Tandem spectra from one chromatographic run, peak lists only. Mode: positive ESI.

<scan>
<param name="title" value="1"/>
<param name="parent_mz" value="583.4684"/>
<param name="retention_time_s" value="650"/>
<x>264.2563 266.2706 282.2660 300.2765 327.2193 328.2210 566.5486 567.5557 581.4532 583.4692</x>
<height>6 5 12 10 69 15 14 6 8 100</height>
</scan>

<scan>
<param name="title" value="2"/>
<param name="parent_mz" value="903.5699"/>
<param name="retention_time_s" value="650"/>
<x>538.2563 565.2426 591.2574 592.2642 607.2531 623.2869 625.2654 626.2690 885.5588 903.5685</x>
<height>39 30 87 28 24 26 100 46 25 94</height>
</scan>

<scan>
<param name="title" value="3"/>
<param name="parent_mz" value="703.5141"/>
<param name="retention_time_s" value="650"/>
<x>286.1330 322.1541 350.1516 434.2864 479.2580 480.2588 591.3868 592.3908 593.3928 703.5137</x>
<height>1 2 2 2 4 1 17 5 1 100</height>
</scan>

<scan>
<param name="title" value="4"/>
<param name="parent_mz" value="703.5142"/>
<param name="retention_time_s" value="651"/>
<x>304.1420 322.1553 350.1490 434.2845 479.2600 480.2659 591.3861 592.3890 593.3931 703.5134</x>
<height>1 1 1 1 4 1 14 5 1 100</height>
</scan>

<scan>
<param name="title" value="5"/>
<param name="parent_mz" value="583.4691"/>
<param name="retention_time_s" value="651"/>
<x>264.2539 282.2653 284.2802 300.2762 327.2186 328.2221 566.5524 580.4404 581.4501 583.4685</x>
<height>5 6 3 4 76 15 8 4 9 100</height>
</scan>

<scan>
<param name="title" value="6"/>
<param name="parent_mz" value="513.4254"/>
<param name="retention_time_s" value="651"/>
<x>123.0128 221.0971 239.0747 256.2483 274.2613 281.0851 283.2504 356.3782 511.2828 513.4250</x>
<height>2 2 2 8 2 3 6 3 2 100</height>
</scan>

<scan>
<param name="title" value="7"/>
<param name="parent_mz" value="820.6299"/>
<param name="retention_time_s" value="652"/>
<x>137.0311 181.0641 302.1325 348.1349 349.1400 539.2611 817.5811 818.5641 818.6495 820.6312</x>
<height>2 2 2 2 3 5 3 5 3 100</height>
</scan>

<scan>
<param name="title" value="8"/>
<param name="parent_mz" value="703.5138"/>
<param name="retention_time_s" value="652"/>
<x>190.1005 286.1309 304.1418 322.1521 461.2476 479.2564 591.3864 592.3891 593.3962 703.5134</x>
<height>1 1 1 1 1 4 18 7 1 100</height>
</scan>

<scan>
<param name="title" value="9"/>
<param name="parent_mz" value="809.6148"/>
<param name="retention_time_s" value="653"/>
<x>527.3522 528.3559 806.6333 809.6145</x>
<height>1 1 1 100</height>
</scan>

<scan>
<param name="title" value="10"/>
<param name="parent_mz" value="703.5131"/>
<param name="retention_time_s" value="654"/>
<x>444.2819 479.2632 480.2583 591.3861 592.3885 593.3853 647.4438 701.4405 701.5443 703.5132</x>
<height>1 4 1 15 6 1 1 1 1 100</height>
</scan>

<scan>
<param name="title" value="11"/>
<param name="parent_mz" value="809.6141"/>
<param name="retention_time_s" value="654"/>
<x>527.3535 806.6064 806.6720 809.6144</x>
<height>2 1 1 100</height>
</scan>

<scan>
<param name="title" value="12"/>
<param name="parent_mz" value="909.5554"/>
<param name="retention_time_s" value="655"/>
<x>537.2241 555.2358 556.2413 581.2156 587.2595 613.2424 631.2528 632.2553 633.2576 909.5562</x>
<height>27 23 10 19 13 16 100 41 11 95</height>
</scan>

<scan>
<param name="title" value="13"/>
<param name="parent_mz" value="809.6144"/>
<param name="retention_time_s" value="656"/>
<x>193.0648 435.2292 527.3544 528.3802 553.4150 670.5389 806.6210 807.4016 807.6120 809.6132</x>
<height>1 1 2 1 1 1 1 1 1 100</height>
</scan>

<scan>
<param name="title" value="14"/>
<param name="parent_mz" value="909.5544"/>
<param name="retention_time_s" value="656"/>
<x>537.2234 538.2288 555.2340 581.2162 587.2611 613.2420 631.2507 632.2559 633.2599 909.5533</x>
<height>24 8 22 19 13 21 100 44 9 86</height>
</scan>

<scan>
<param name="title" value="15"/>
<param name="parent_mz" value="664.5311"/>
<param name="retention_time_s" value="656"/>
<x>344.2810 358.3029 408.2826 409.2875 422.2997 423.3048 600.5314 601.5352 602.5279 664.5304</x>
<height>10 4 26 7 9 3 26 13 3 100</height>
</scan>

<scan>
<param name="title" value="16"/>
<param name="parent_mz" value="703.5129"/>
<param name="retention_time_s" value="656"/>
<x>95.0527 311.1330 479.2615 495.2627 565.4583 591.3841 592.3900 607.3872 701.5699 703.5125</x>
<height>4 4 5 5 4 14 6 6 33 100</height>
</scan>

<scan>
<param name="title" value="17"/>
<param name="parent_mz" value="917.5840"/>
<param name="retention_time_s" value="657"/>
<x>552.2729 579.2607 580.2640 607.2556 608.2578 639.2820 640.2859 885.5567 886.5599 917.5822</x>
<height>12 38 19 30 12 68 30 45 30 100</height>
</scan>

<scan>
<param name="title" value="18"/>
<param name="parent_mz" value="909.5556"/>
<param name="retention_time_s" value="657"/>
<x>537.2270 538.2260 555.2347 581.2159 587.2628 613.2441 631.2531 632.2564 633.2599 909.5552</x>
<height>27 8 20 13 15 19 100 36 8 82</height>
</scan>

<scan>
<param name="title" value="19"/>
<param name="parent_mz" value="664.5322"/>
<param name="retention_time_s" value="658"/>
<x>358.2979 359.3014 408.2829 422.2998 423.3053 495.2599 600.5328 601.5344 661.4843 664.5314</x>
<height>9 5 9 25 7 7 30 14 7 100</height>
</scan>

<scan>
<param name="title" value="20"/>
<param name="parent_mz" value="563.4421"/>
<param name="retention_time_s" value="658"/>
<x>95.0169 119.0558 121.0733 181.0630 307.1913 308.1997 560.5241 561.4031 561.4485 563.4415</x>
<height>9 7 3 3 20 7 7 6 6 100</height>
</scan>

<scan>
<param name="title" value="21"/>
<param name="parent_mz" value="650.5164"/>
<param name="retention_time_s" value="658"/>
<x>330.2660 394.2695 395.2722 586.5186 587.5190 647.4423 647.5573 648.4368 648.7427 650.5158</x>
<height>14 25 8 32 20 8 5 4 4 100</height>
</scan>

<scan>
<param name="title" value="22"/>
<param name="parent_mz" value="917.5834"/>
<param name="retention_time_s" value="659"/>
<x>552.2715 565.2433 579.2589 580.2635 607.2554 639.2814 640.2860 885.5577 886.5609 917.5842</x>
<height>14 14 39 19 28 72 30 45 28 100</height>
</scan>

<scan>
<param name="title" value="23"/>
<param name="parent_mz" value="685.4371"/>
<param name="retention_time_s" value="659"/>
<x>336.3177 685.4367</x>
<height>1 100</height>
</scan>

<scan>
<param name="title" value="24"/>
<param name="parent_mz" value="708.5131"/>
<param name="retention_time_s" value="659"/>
<x>439.1994 495.2628 496.2645 551.3265 552.3310 607.3897 608.3943 663.4541 664.4580 665.4614</x>
<height>15 69 23 94 37 100 40 77 36 8</height>
</scan>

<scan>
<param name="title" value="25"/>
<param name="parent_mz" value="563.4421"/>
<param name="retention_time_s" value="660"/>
<x>95.0165 119.0586 145.0731 307.1917 308.1939 309.2053 560.5235 561.4253 561.5190 563.4412</x>
<height>17 3 3 38 9 3 5 5 3 100</height>
</scan>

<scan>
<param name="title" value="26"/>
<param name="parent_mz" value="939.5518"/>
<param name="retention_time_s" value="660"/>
<x>555.1868 601.2289 602.2320 603.2329 629.2250 630.2258 631.2260 660.2440 661.2459 939.5539</x>
<height>8 100 49 21 38 19 11 18 14 14</height>
</scan>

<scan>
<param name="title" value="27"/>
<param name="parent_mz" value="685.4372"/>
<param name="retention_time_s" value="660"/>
<x>685.4370</x>
<height>100</height>
</scan>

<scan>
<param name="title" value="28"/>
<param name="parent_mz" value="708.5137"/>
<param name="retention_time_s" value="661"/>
<x>439.1987 495.2628 496.2659 551.3268 552.3304 607.3907 608.3936 663.4540 664.4581 665.4598</x>
<height>14 79 27 100 39 95 40 78 38 10</height>
</scan>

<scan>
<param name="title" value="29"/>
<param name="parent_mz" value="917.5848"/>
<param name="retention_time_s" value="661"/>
<x>552.2701 565.2441 579.2606 580.2648 607.2536 639.2800 640.2856 885.5592 886.5621 917.5846</x>
<height>16 17 51 22 25 65 46 29 24 100</height>
</scan>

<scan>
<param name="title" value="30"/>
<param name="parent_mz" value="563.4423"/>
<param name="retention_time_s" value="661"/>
<x>95.0167 133.0773 157.0788 171.0951 307.1911 308.1964 560.5192 561.3541 561.4063 563.4423</x>
<height>8 3 3 3 20 6 6 3 4 100</height>
</scan>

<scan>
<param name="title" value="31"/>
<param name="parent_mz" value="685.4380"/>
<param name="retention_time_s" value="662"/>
<x>685.4379</x>
<height>100</height>
</scan>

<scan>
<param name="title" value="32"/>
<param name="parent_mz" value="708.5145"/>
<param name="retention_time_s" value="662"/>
<x>439.1984 495.2625 496.2673 551.3271 552.3309 607.3914 608.3945 609.3986 663.4550 664.4581</x>
<height>16 84 27 100 40 96 42 8 69 33</height>
</scan>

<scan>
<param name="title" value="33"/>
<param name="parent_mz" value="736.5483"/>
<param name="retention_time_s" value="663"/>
<x>74.0604 416.3087 480.3107 481.3147 614.5460 630.5400 669.5429 672.5542 673.5590 736.5567</x>
<height>26 18 23 7 3 5 3 26 11 100</height>
</scan>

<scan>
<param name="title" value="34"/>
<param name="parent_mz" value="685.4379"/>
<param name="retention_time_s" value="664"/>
<x>685.4377</x>
<height>100</height>
</scan>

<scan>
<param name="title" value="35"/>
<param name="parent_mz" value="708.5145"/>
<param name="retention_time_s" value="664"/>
<x>439.1978 495.2635 496.2680 551.3276 552.3321 607.3913 608.3947 609.3981 663.4549 664.4596</x>
<height>14 86 27 100 34 93 38 8 66 36</height>
</scan>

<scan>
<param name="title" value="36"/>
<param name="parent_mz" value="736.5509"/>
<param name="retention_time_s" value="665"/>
<x>74.0600 416.3062 417.3124 454.2941 480.3087 481.3107 669.5427 672.5557 673.5543 736.5563</x>
<height>8 24 8 10 30 11 17 39 15 100</height>
</scan>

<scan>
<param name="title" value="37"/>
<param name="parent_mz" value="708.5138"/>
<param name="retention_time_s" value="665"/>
<x>439.1987 495.2617 496.2667 551.3278 552.3301 553.3271 607.3920 608.3949 663.4539 664.4545</x>
<height>18 85 29 100 30 8 80 43 62 37</height>
</scan>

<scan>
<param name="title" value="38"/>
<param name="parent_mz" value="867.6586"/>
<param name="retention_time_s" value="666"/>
<x>157.1012 158.9398 275.1158 585.4012 591.2545 592.2726 623.4105 865.6144 867.6578</x>
<height>1 1 1 1 2 1 1 1 100</height>
</scan>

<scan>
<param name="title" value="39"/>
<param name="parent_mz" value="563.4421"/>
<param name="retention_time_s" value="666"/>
<x>145.0771 267.2538 307.1908 308.1928 559.5091 560.5192 561.3519 561.4025 561.5215 563.4424</x>
<height>2 2 10 4 3 100 3 4 30 32</height>
</scan>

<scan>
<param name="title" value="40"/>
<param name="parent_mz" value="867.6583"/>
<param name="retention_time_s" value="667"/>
<x>158.9402 381.2381 799.5790 864.5892 865.6469 867.6572</x>
<height>1 1 1 1 1 100</height>
</scan>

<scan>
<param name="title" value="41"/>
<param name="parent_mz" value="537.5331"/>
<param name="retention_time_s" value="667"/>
<x>281.2809 282.2657 283.2687 299.2935 300.2943 537.5349</x>
<height>21 100 22 20 4 3</height>
</scan>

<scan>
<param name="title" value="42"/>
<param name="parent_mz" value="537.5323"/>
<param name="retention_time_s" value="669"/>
<x>281.2821 282.2654 283.2691 284.2766 299.2924 300.2968 537.5329</x>
<height>15 100 25 2 19 5 2</height>
</scan>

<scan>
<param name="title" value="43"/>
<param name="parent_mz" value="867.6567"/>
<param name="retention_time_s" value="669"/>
<x>90.9448 311.1807 393.1786 585.3822 593.2723 799.5679 864.6407 864.7126 865.6185 867.6559</x>
<height>1 1 1 2 2 2 3 2 3 100</height>
</scan>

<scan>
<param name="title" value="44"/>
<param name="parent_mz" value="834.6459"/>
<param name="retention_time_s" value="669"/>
<x>834.6461</x>
<height>100</height>
</scan>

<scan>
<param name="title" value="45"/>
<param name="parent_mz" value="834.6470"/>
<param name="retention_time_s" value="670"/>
<x>834.6469</x>
<height>100</height>
</scan>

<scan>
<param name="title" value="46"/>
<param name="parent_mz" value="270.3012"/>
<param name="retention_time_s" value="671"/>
<x>85.0667 102.0985 184.1836 186.1995 187.2043 226.1941 226.2362 254.2353 268.2478 270.3010</x>
<height>3 5 5 29 9 3 11 3 5 100</height>
</scan>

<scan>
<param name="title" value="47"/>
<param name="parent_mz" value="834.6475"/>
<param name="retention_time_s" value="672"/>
<x>834.6463</x>
<height>100</height>
</scan>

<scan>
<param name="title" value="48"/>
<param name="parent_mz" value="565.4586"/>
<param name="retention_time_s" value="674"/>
<x>93.0355 123.0142 264.2571 309.2057 310.2111 311.2230 563.3166 563.3567 563.4447 565.4559</x>
<height>2 4 3 7 2 7 5 7 10 100</height>
</scan>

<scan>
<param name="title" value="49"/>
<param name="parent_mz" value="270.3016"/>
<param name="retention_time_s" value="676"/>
<x>102.0961 158.1676 160.0977 184.1876 186.2010 204.0407 226.2350 227.2359 268.2491 270.3011</x>
<height>4 3 3 4 42 5 12 5 3 100</height>
</scan>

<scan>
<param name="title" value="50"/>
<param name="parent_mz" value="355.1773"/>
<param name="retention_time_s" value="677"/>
<x>123.0116 161.1047 179.0492 191.0072 209.0616 223.0785 265.1287 295.1393 353.1833 355.1774</x>
<height>6 6 7 6 13 16 9 10 24 100</height>
</scan>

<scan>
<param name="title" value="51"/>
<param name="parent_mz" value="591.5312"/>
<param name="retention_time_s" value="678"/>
<x>237.0927 295.1391 310.2968 335.2821 356.3801 588.5416 589.3952 589.4750 589.5469 591.5314</x>
<height>9 7 10 27 7 27 15 12 21 100</height>
</scan>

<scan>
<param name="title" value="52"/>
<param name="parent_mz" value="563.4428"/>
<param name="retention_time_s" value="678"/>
<x>107.0548 119.0578 161.0727 264.2544 307.1903 309.2048 560.5210 561.3734 561.5224 563.4410</x>
<height>8 8 9 13 54 12 81 15 31 100</height>
</scan>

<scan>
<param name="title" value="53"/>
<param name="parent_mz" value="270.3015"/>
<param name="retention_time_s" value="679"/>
<x>83.0509 102.0969 123.0883 184.1839 186.2012 226.2367 227.2423 254.2329 270.3020</x>
<height>3 2 2 3 40 18 4 3 100</height>
</scan>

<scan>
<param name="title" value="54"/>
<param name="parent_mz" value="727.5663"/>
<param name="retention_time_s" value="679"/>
<x>319.1762 320.1796 383.3620 428.3673 588.5312 685.4355 686.4406 687.4453 725.5870 727.5658</x>
<height>65 11 3 3 2 59 23 6 2 100</height>
</scan>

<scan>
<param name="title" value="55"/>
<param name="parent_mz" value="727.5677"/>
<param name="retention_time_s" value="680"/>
<x>319.1770 320.1812 321.1801 349.1860 428.3726 685.4385 686.4379 687.4446 725.6003 727.5670</x>
<height>62 13 3 2 3 49 17 5 3 100</height>
</scan>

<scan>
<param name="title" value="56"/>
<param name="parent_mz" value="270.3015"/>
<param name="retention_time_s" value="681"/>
<x>83.0497 102.0948 184.1869 186.2002 187.2044 204.0411 226.2361 254.2307 268.2408 270.3021</x>
<height>2 3 4 31 4 6 13 5 3 100</height>
</scan>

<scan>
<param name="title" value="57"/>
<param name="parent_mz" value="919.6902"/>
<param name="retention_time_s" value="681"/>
<x>551.2644 552.2668 625.2222 626.2245 627.2199 639.2828 643.2332 644.2324 917.5865 919.6902</x>
<height>20 13 100 40 27 16 44 17 20 83</height>
</scan>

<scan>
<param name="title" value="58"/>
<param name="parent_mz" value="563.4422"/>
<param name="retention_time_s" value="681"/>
<x>119.0558 133.0747 147.0920 285.2081 307.1913 308.1966 309.2060 560.5195 561.3880 563.4417</x>
<height>3 2 2 2 10 4 2 8 2 100</height>
</scan>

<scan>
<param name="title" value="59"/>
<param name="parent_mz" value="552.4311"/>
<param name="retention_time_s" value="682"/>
<x>145.0752 157.0773 173.1102 205.1398 296.3175 336.2328 459.3587 460.3578 472.3611 550.6261</x>
<height>7 8 6 25 7 14 13 6 15 100</height>
</scan>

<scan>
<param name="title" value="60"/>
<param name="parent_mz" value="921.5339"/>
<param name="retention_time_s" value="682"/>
<x>551.2629 552.2704 625.2206 626.2233 627.2197 643.2323 644.2381 645.2328 903.5242 919.6896</x>
<height>11 12 100 41 40 34 18 19 11 27</height>
</scan>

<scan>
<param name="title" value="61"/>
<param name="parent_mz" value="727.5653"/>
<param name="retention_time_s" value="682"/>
<x>123.0136 137.0307 319.1776 320.1786 349.1890 685.4357 686.4409 687.4401 725.5775 727.5661</x>
<height>3 4 70 13 13 57 23 5 4 100</height>
</scan>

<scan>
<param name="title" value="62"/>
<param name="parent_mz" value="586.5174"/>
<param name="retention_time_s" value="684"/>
<x>135.0933 159.0931 173.1084 181.0593 282.2646 583.3472 583.4788 584.2774 584.4674 584.5015</x>
<height>46 41 37 41 55 38 100 37 52 54</height>
</scan>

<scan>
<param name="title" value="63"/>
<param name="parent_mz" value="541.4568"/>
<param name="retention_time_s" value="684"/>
<x>181.0622 256.2468 267.1951 283.2691 285.2138 300.3072 311.2823 538.5973 539.2953 541.4571</x>
<height>5 5 7 8 7 6 6 6 5 100</height>
</scan>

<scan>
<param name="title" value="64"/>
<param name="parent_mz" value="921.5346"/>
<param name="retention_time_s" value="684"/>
<x>551.2630 552.2710 553.2718 625.2225 626.2250 627.2195 639.2819 640.2838 918.5878 919.6876</x>
<height>100 86 32 86 49 25 41 37 48 36</height>
</scan>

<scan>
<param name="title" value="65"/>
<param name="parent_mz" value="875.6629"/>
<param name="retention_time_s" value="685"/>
<x>533.2542 534.2607 593.2747 594.2745 623.4067 871.5737 872.5866 873.1282 873.5900 875.6643</x>
<height>4 5 15 13 17 4 24 8 9 100</height>
</scan>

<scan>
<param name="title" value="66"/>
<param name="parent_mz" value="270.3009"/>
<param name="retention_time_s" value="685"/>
<x>85.0670 119.0557 148.0628 184.1797 186.2007 187.2056 226.2378 227.2364 230.1208 270.3004</x>
<height>3 2 3 2 35 4 15 4 5 100</height>
</scan>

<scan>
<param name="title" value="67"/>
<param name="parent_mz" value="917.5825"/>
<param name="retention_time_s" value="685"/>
<x>551.2640 552.2674 553.2715 621.2722 622.2710 625.2244 639.2794 640.2868 830.5680 917.5845</x>
<height>100 52 16 34 18 12 65 27 10 82</height>
</scan>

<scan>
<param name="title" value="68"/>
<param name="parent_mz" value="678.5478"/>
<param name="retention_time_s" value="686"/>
<x>331.2532 358.3000 359.3058 422.3004 423.3030 424.3021 614.5468 615.5504 676.5276 678.5477</x>
<height>3 14 3 36 9 3 27 13 4 100</height>
</scan>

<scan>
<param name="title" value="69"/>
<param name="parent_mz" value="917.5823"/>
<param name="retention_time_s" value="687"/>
<x>551.2639 552.2709 553.2668 621.2706 622.2720 639.2797 640.2840 899.5668 900.5743 917.5838</x>
<height>100 51 21 72 26 84 36 17 17 92</height>
</scan>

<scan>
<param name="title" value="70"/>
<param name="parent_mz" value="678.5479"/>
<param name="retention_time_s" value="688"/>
<x>358.2996 359.3036 360.3120 422.3003 423.3039 424.3020 614.5479 615.5514 616.5523 678.5469</x>
<height>16 4 2 36 10 3 29 13 3 100</height>
</scan>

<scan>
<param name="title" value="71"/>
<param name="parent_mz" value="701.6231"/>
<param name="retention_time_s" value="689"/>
<x>108.0171 110.0131 336.3159 337.3185 338.3248 382.3037 400.3163 401.3203 402.3142 699.5383</x>
<height>27 4 100 27 4 7 64 22 5 3</height>
</scan>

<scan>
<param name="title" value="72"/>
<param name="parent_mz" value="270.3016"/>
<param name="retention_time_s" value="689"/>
<x>158.1664 186.2003 187.2053 226.2345 227.2405 270.3017</x>
<height>2 38 3 15 4 100</height>
</scan>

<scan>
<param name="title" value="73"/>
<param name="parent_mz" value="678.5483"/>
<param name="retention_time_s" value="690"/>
<x>358.2994 359.3029 360.3133 422.3009 423.3031 424.3007 614.5487 615.5517 616.5552 678.5480</x>
<height>15 4 2 38 10 3 29 13 3 100</height>
</scan>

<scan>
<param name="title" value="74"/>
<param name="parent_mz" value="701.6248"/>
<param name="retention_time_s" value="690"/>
<x>108.0171 318.3032 336.3166 337.3203 338.3231 382.3058 383.3090 400.3170 401.3201 402.3158</x>
<height>28 3 100 23 4 8 2 66 23 6</height>
</scan>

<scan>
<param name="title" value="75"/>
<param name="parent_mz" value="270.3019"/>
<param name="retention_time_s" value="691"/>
<x>155.0859 186.2008 187.2022 226.2374 270.3007</x>
<height>2 40 11 13 100</height>
</scan>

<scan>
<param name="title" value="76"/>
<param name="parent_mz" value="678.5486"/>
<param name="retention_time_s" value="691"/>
<x>358.2996 359.3029 360.3148 422.3009 423.3047 424.3009 614.5492 615.5527 616.5557 678.5484</x>
<height>13 4 2 37 9 2 29 13 2 100</height>
</scan>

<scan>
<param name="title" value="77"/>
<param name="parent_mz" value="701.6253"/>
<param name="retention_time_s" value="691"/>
<x>108.0174 336.3169 337.3199 338.3255 382.3056 383.3115 400.3175 401.3193 402.3178</x>
<height>30 100 24 3 7 2 74 19 5</height>
</scan>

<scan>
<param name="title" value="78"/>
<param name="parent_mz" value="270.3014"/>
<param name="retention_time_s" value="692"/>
<x>97.0698 102.0964 186.1999 187.2039 226.2357 227.2417 230.1239 254.2343 268.2461 270.3018</x>
<height>3 6 36 5 13 3 2 2 3 100</height>
</scan>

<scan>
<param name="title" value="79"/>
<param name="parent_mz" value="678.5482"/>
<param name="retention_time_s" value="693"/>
<x>358.3000 359.3035 360.3132 422.3006 423.3040 424.3015 614.5482 615.5508 616.5559 678.5477</x>
<height>15 4 2 38 11 2 33 13 3 100</height>
</scan>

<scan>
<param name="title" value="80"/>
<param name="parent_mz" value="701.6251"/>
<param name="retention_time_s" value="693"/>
<x>108.0175 318.3051 336.3161 337.3201 382.3053 400.3181 401.3214 402.3213 656.5601 699.6271</x>
<height>25 2 100 27 7 65 18 2 2 2</height>
</scan>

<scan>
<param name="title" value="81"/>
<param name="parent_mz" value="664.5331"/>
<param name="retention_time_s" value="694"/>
<x>136.0454 344.2820 345.2853 408.2838 409.2881 600.5332 601.5357 602.5436 661.5660 664.5320</x>
<height>5 15 6 34 11 38 19 5 5 100</height>
</scan>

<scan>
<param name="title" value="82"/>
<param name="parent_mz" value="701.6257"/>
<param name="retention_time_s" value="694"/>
<x>108.0172 318.3056 336.3167 337.3201 338.3235 382.3060 400.3172 401.3220 567.4747 699.6299</x>
<height>25 3 100 28 3 7 61 17 3 4</height>
</scan>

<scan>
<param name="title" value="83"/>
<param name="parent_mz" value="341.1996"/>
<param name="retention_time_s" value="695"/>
<x>203.0094 204.0365 253.1239 255.0956 271.0764 339.1030 339.1370 339.1834 339.3398 341.2021</x>
<height>7 5 8 5 5 6 6 35 6 100</height>
</scan>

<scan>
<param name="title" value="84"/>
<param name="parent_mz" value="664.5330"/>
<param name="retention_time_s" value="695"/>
<x>177.0691 301.1284 344.2799 408.2829 409.2937 599.4986 600.5333 601.5346 662.5325 664.5334</x>
<height>3 3 14 37 10 7 25 15 3 100</height>
</scan>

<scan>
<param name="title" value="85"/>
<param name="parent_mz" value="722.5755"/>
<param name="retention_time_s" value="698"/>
<x>374.2956 375.2991 438.2947 439.2965 658.5713 659.5848 685.4359 686.4413 719.5586 722.5749</x>
<height>12 5 33 6 26 13 17 7 6 100</height>
</scan>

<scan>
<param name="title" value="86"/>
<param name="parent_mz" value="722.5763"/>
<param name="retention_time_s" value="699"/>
<x>374.2961 438.2948 439.3004 658.5762 659.5778 685.4408 686.4479 719.5577 720.5591 722.5737</x>
<height>15 25 10 27 11 11 3 6 5 100</height>
</scan>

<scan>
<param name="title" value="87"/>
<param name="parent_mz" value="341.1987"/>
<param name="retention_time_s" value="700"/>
<x>123.0110 163.0898 193.0629 204.0399 205.0279 209.0553 296.3139 339.1733 341.1988</x>
<height>8 7 6 10 8 12 6 16 100</height>
</scan>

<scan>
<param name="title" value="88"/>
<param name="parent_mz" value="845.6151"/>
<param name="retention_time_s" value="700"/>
<x>279.0728 297.0834 675.4756 733.4904 785.5883 786.5952 842.6542 843.6564 843.7136 845.6161</x>
<height>8 6 2 4 5 2 13 8 2 100</height>
</scan>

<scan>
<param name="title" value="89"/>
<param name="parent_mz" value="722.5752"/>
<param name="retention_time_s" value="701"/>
<x>374.2958 375.3024 438.2975 439.3004 658.5766 659.5811 685.4387 719.5624 720.5678 722.5756</x>
<height>14 3 29 7 25 12 9 4 3 100</height>
</scan>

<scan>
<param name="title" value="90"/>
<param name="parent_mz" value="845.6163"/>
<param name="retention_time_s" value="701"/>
<x>235.0794 279.0738 297.0843 673.4722 733.4882 785.5936 786.5981 842.6544 843.6581 845.6134</x>
<height>2 10 8 3 5 9 3 10 10 100</height>
</scan>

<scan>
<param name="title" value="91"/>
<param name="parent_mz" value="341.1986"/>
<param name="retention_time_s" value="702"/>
<x>97.0303 149.0699 209.0567 237.0872 339.1818 339.2420 339.3406 341.1999</x>
<height>5 7 5 9 28 6 6 100</height>
</scan>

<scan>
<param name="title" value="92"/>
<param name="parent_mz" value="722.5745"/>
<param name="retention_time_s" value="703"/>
<x>307.2489 374.2961 438.2953 439.3003 658.5756 659.5788 685.4371 686.4448 719.5735 722.5750</x>
<height>4 14 29 9 27 9 12 4 3 100</height>
</scan>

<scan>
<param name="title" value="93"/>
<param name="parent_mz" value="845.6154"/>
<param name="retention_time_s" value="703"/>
<x>279.0712 280.0772 297.0847 673.4637 733.4910 785.5982 786.6063 842.6556 843.6616 845.6160</x>
<height>14 4 5 3 4 6 2 11 9 100</height>
</scan>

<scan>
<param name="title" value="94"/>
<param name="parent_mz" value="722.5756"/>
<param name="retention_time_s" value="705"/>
<x>349.1879 374.2946 438.2966 439.3050 658.5758 659.5775 685.4393 686.4367 719.5563 722.5733</x>
<height>4 19 27 6 23 9 25 5 8 100</height>
</scan>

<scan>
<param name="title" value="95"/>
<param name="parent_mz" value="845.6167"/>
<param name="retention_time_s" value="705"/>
<x>279.0717 297.0847 298.0876 673.4646 733.4884 785.5924 786.5985 842.6495 843.6522 845.6160</x>
<height>9 13 3 2 6 7 4 8 7 100</height>
</scan>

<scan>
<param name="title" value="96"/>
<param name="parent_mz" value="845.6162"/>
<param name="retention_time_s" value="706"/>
<x>217.0708 279.0737 297.0840 569.2751 785.5972 786.5959 787.6057 842.6594 843.6686 845.6171</x>
<height>3 14 8 3 7 3 2 3 3 100</height>
</scan>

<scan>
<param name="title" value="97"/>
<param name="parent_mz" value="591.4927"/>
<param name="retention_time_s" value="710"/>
<x>307.1992 323.1406 335.2450 336.2491 588.4667 588.5537 589.2864 589.3698 589.4238 591.4958</x>
<height>6 6 68 11 7 21 5 8 10 100</height>
</scan>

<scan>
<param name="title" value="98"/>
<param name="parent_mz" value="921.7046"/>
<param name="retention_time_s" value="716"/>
<x>537.2256 621.2715 622.2713 639.2853 640.2834 645.2674 646.2726 918.5919 919.5854 921.7061</x>
<height>4 4 3 6 7 6 3 8 5 100</height>
</scan>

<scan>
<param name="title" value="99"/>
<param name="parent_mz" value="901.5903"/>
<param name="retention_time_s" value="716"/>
<x>531.2332 559.2302 563.2668 591.2609 592.2611 622.2817 623.2834 624.2932 869.5616 901.5889</x>
<height>10 10 15 100 43 13 50 27 23 49</height>
</scan>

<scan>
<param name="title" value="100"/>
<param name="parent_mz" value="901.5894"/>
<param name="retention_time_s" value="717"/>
<x>531.2399 563.2658 591.2595 592.2659 622.2833 623.2875 624.2866 869.5662 870.5637 901.5898</x>
<height>19 22 100 34 12 65 21 21 16 52</height>
</scan>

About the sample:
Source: Sarcophyton glaucum
Acquired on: maXis
Study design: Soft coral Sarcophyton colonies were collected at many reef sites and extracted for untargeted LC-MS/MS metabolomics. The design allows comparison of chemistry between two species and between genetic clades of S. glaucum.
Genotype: clade F
Material: soft coral tissue, dried
Latitude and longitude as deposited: 7.54 N, 134.47 E
Extract: dichloromethane-methanol (1:1)
Method: C18 reverse phase, ESI positive, maXis
Dataset: Sarcophyton coral samples from Palau
Keywords: coral
